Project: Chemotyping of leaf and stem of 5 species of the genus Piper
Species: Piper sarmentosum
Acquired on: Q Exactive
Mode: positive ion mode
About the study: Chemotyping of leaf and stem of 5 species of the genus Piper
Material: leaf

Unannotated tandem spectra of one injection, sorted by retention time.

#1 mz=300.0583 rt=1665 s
strong (>30%): 116.0532 117.0569 118.0490
medium (5-30%): 88.0222 89.0257 90.0179 119.0524 148.0251 149.0288 150.0210 151.0245
weak (<5%): 59.9911 72.0815 73.0849 89.0602 91.0213 133.0862 283.1755

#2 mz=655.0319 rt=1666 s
strong (>30%): 358.9802
medium (5-30%): 116.0532 229.9730
weak (<5%): 88.0221

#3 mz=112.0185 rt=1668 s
strong (>30%): 89.0025 98.0077
medium (5-30%): 79.9972
weak (<5%): 106.1409

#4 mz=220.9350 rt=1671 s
strong (>30%): 90.9773
medium (5-30%): 59.0500 87.0446 101.0604
weak (<5%): 80.9484

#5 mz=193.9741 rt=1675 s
strong (>30%): 59.0500 60.0532 108.9613 130.0170 135.0441 152.9475 170.9581 170.9734
medium (5-30%): 58.0660 101.0603 103.0762 107.9600 111.9690 141.9707 142.9785 148.0276 153.0342 184.8523

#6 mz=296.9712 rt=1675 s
strong (>30%): 116.0532
medium (5-30%): 88.0221 148.0250
weak (<5%): 59.9910 72.0815 232.9282

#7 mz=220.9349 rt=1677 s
strong (>30%): 90.9772
medium (5-30%): 59.0500 87.0447 101.0604

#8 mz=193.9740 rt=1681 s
strong (>30%): 58.0659 59.0499 60.0533 101.0602 108.9615 130.0169 135.0441 152.9478 170.9586 170.9734
medium (5-30%): 69.0957 102.9620 112.0069 141.9703 142.9786 148.0274
weak (<5%): 79.9824

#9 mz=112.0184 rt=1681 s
strong (>30%): 89.0024 98.0077
medium (5-30%): 68.0502 71.0609

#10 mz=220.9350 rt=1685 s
strong (>30%): 90.9773
medium (5-30%): 59.0499 87.0448 101.0602

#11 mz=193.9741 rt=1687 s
strong (>30%): 58.0659 59.0499 60.0533 108.9614 130.0170 135.0442 152.9477 170.9587 170.9732
medium (5-30%): 69.0761 101.0602 103.0761 107.0498 107.9604 108.9353 125.9642 141.9706 142.9787 148.0270 164.1444 193.9740

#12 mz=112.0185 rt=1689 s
strong (>30%): 89.0024 98.0080
weak (<5%): 50.0542

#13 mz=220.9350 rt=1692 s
strong (>30%): 90.9772
medium (5-30%): 59.0499 87.0447 101.0603

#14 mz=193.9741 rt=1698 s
strong (>30%): 58.0660 59.0500 60.0533 101.0602 108.9617 130.0166 135.0444 152.9479 170.9585 170.9734
medium (5-30%): 81.9703 112.0069 115.0762 141.9707 142.9784 148.0269 153.0330 177.1125 193.9739

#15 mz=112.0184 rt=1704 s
strong (>30%): 89.0025 98.0077
medium (5-30%): 71.0610
weak (<5%): 56.9003 76.0114

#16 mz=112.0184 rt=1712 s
strong (>30%): 89.0025 98.0078
weak (<5%): 60.9645

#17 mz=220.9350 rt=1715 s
strong (>30%): 90.9772
medium (5-30%): 59.0499 87.0447 101.0604

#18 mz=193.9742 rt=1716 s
strong (>30%): 59.0500 60.0533 101.0603 108.9617 130.0171 135.0443 141.9708 152.9470 170.9588 170.9709
medium (5-30%): 58.0659 64.0165 103.0186 105.0340 107.9605 111.9690 122.9789 142.9783 148.0277 167.1036 193.9757

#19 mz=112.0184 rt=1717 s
strong (>30%): 89.0025 98.0078
medium (5-30%): 67.9717 70.0660

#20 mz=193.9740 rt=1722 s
strong (>30%): 58.0659 59.0499 60.0533 101.0603 108.9615 130.0170 135.0443 141.9705 152.9468 170.9585 170.9733
medium (5-30%): 107.9603 142.0146 142.9779 148.0272 153.0317 193.9742
weak (<5%): 57.9276

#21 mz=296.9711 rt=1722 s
strong (>30%): 116.0532
medium (5-30%): 88.0221 148.0250 232.9283 250.9388
weak (<5%): 72.0814 214.9178

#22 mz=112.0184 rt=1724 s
strong (>30%): 89.0025 98.0078
medium (5-30%): 70.0659 88.8761 97.0104 100.0118

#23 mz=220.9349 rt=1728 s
strong (>30%): 90.9772
medium (5-30%): 59.0500 87.0447 101.0602

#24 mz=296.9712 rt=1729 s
strong (>30%): 116.0532
medium (5-30%): 88.0221 148.0250 232.9282 250.9388
weak (<5%): 59.9910 72.0815 214.9175

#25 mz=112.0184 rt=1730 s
strong (>30%): 89.0025 98.0077
medium (5-30%): 79.9971
weak (<5%): 70.0660

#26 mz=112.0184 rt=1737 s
strong (>30%): 89.0026 98.0077
weak (<5%): 88.0550 99.9593

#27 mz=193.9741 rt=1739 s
strong (>30%): 58.0659 59.0499 101.0602 108.9614 130.0168 135.0442 152.9473 170.9587 170.9733
medium (5-30%): 60.0532 64.0164 87.0449 107.0501 107.9603 125.0062 141.9706 142.9782 148.0275 152.9620 193.9746

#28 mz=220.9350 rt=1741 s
strong (>30%): 90.9772
medium (5-30%): 59.0500 87.0447 101.0603

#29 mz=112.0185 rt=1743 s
strong (>30%): 89.0024 98.0077
medium (5-30%): 100.0121 107.0477
weak (<5%): 51.9918

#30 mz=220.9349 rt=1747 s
strong (>30%): 90.9772
medium (5-30%): 59.0500 87.0446 101.0603
weak (<5%): 80.9484

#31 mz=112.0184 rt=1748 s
strong (>30%): 89.0024 98.0079

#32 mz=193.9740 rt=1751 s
strong (>30%): 58.0659 59.0499 60.0532 101.0600 108.9616 130.0170 135.0441 152.9470 170.9586 170.9732
medium (5-30%): 103.0763 107.9600 112.0072 141.9705 142.9786 148.0276 153.0453

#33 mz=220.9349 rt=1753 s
strong (>30%): 87.0447 90.9772
medium (5-30%): 59.0500 101.0603
weak (<5%): 80.9484

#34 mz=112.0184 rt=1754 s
strong (>30%): 89.0024 98.0076
medium (5-30%): 71.0609
weak (<5%): 67.8907 88.0046

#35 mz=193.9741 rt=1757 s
strong (>30%): 59.0499 60.0535 101.0601 108.9613 130.0168 135.0443 152.9481 170.9586 170.9734
medium (5-30%): 58.0659 60.0559 107.9605 111.9687 112.0073 115.1260 118.0948 141.9709 142.9782 148.0277

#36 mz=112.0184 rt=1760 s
strong (>30%): 89.0025 98.0077
weak (<5%): 55.8921

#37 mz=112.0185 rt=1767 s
strong (>30%): 89.0025 98.0078
weak (<5%): 50.0786

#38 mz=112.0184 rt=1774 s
strong (>30%): 89.0025 98.0079
weak (<5%): 58.0725 68.0504

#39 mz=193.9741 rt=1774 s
strong (>30%): 58.0660 59.0500 60.0532 101.0603 108.9614 130.0170 135.0442 152.9474 170.9585 170.9735
medium (5-30%): 72.0814 75.9554 79.9293 84.8987 103.1410 107.9605 127.9430 137.8360 141.9707 142.9782 148.0276 153.0323 175.1546

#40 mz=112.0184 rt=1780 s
strong (>30%): 89.0026 98.0079
medium (5-30%): 71.0610
weak (<5%): 84.0813
